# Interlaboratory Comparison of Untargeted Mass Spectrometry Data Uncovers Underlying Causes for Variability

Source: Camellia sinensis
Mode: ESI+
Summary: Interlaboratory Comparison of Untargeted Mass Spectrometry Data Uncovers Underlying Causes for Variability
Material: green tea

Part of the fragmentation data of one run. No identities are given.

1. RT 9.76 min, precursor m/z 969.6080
{"mz_array": [968.542, 969.576, 969.673],
 "intensity_array": [7, 1000, 23]}

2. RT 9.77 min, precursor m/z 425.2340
{"mz_array": [281.135, 287.203, 301.140, 315.120, 343.129, 365.193, 366.198, 385.178, 386.181, 387.177],
 "intensity_array": [80, 49, 72, 49, 48, 465, 99, 1000, 215, 50]}

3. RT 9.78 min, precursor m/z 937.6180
{"mz_array": [937.585, 937.738],
 "intensity_array": [1000, 6]}

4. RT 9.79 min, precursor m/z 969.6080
{"mz_array": [968.556, 968.642, 969.574, 969.761],
 "intensity_array": [18, 7, 1000, 8]}

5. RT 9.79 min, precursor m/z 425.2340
{"mz_array": [281.136, 301.138, 343.134, 365.194, 366.196, 383.236, 384.242, 385.178, 386.180, 387.176],
 "intensity_array": [77, 46, 53, 458, 83, 148, 62, 1000, 234, 85]}

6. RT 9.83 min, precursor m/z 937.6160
{"mz_array": [936.546, 937.585, 937.678, 937.738],
 "intensity_array": [5, 1000, 18, 6]}

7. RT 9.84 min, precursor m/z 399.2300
{"mz_array": [57.069, 156.139, 157.013, 185.080, 199.073, 243.072, 283.264, 296.295, 300.144, 357.149],
 "intensity_array": [269, 1000, 259, 277, 418, 472, 264, 455, 264, 403]}

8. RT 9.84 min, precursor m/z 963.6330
{"mz_array": [963.486, 963.600, 963.697],
 "intensity_array": [9, 1000, 15]}

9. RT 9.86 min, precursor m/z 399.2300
{"mz_array": [156.139, 185.081, 199.073, 243.068, 283.265, 296.296, 297.297, 299.164, 357.147, 358.153],
 "intensity_array": [578, 545, 1000, 355, 415, 744, 203, 294, 400, 389]}

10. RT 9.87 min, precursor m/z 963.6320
{"mz_array": [962.669, 963.450, 963.601, 963.698],
 "intensity_array": [6, 6, 1000, 18]}

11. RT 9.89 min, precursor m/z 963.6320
{"mz_array": [963.446, 963.486, 963.600, 963.696, 963.749],
 "intensity_array": [5, 9, 1000, 16, 8]}

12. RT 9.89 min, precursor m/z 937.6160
{"mz_array": [936.539, 936.582, 936.729, 936.774, 937.453, 937.584, 937.684, 937.739, 937.775],
 "intensity_array": [6, 5, 13, 5, 7, 1000, 15, 17, 5]}

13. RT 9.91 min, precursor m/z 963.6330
{"mz_array": [281.053, 429.085, 796.546],
 "intensity_array": [1000, 791, 751]}

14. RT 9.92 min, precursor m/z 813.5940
{"mz_array": [184.074, 355.067, 356.071, 534.259, 535.270, 536.270, 537.276, 796.556, 798.561],
 "intensity_array": [648, 225, 84, 166, 1000, 356, 88, 77, 125]}

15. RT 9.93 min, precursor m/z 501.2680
{"mz_array": [281.050, 461.295, 461.361, 462.360, 463.192, 463.322, 463.376, 464.327, 469.353],
 "intensity_array": [235, 366, 1000, 486, 604, 231, 632, 315, 232]}

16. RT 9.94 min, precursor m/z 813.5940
{"mz_array": [184.074, 281.053, 355.071, 534.266, 535.272, 536.276, 537.280, 798.564, 799.609],
 "intensity_array": [643, 97, 211, 217, 1000, 396, 69, 120, 72]}

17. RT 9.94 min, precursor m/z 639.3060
{"mz_array": [89.060, 283.263, 311.294, 470.159, 551.265, 552.272, 553.279, 554.279, 607.251, 608.259],
 "intensity_array": [113, 256, 194, 137, 142, 1000, 292, 87, 170, 116]}

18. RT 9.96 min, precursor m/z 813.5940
{"mz_array": [184.074, 281.051, 355.068, 356.068, 534.259, 535.270, 536.274, 537.277, 798.565, 799.585],
 "intensity_array": [617, 76, 260, 86, 218, 1000, 350, 105, 158, 74]}

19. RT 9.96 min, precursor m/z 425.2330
{"mz_array": [281.137, 301.140, 301.209, 343.129, 365.193, 366.193, 383.235, 385.178, 386.183, 387.175],
 "intensity_array": [83, 80, 62, 75, 520, 107, 63, 1000, 223, 53]}

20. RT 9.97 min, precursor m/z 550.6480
{"mz_array": [89.059, 133.089, 294.281, 313.181, 371.160, 385.181, 495.262, 509.381, 511.331],
 "intensity_array": [307, 296, 370, 628, 416, 1000, 392, 439, 325]}

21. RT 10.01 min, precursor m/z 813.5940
{"mz_array": [184.075, 281.051, 355.071, 534.262, 535.268, 536.273, 537.275, 798.561],
 "intensity_array": [625, 114, 204, 147, 1000, 369, 119, 133]}

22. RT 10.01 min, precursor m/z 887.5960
{"mz_array": [591.260, 592.264, 608.263, 609.272, 610.274, 611.278, 851.460, 853.469, 869.471, 871.490],
 "intensity_array": [164, 71, 150, 1000, 364, 79, 45, 44, 42, 51]}

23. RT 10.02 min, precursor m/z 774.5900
{"mz_array": [184.074, 185.075, 756.553, 757.556, 758.560],
 "intensity_array": [779, 36, 1000, 481, 139]}

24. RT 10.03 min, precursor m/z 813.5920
{"mz_array": [184.074, 355.069, 356.072, 534.262, 535.271, 536.273, 652.587, 798.565],
 "intensity_array": [498, 275, 79, 184, 1000, 310, 78, 91]}

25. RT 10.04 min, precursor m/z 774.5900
{"mz_array": [184.074, 185.077, 756.555, 757.556, 758.563],
 "intensity_array": [767, 40, 1000, 498, 127]}

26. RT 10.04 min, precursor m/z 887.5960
{"mz_array": [591.262, 592.262, 608.261, 609.270, 610.272, 611.277, 627.469, 869.464, 871.477, 872.492],
 "intensity_array": [171, 76, 133, 1000, 368, 70, 36, 36, 44, 38]}

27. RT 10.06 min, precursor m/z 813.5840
{"mz_array": [184.074, 221.084, 281.050, 355.067, 356.073, 534.260, 535.271, 536.274, 652.591, 798.561],
 "intensity_array": [355, 106, 82, 177, 67, 195, 1000, 390, 86, 66]}

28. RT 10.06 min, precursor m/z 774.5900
{"mz_array": [184.074, 185.078, 611.469, 612.475, 756.555, 757.557, 758.559, 774.592],
 "intensity_array": [803, 51, 53, 31, 1000, 483, 122, 54]}

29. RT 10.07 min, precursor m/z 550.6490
{"mz_array": [294.282, 313.178, 371.166, 385.166, 385.181],
 "intensity_array": [460, 829, 470, 528, 1000]}

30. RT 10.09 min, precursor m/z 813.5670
{"mz_array": [184.073, 355.071, 534.258, 535.272, 536.274],
 "intensity_array": [360, 280, 185, 1000, 329]}
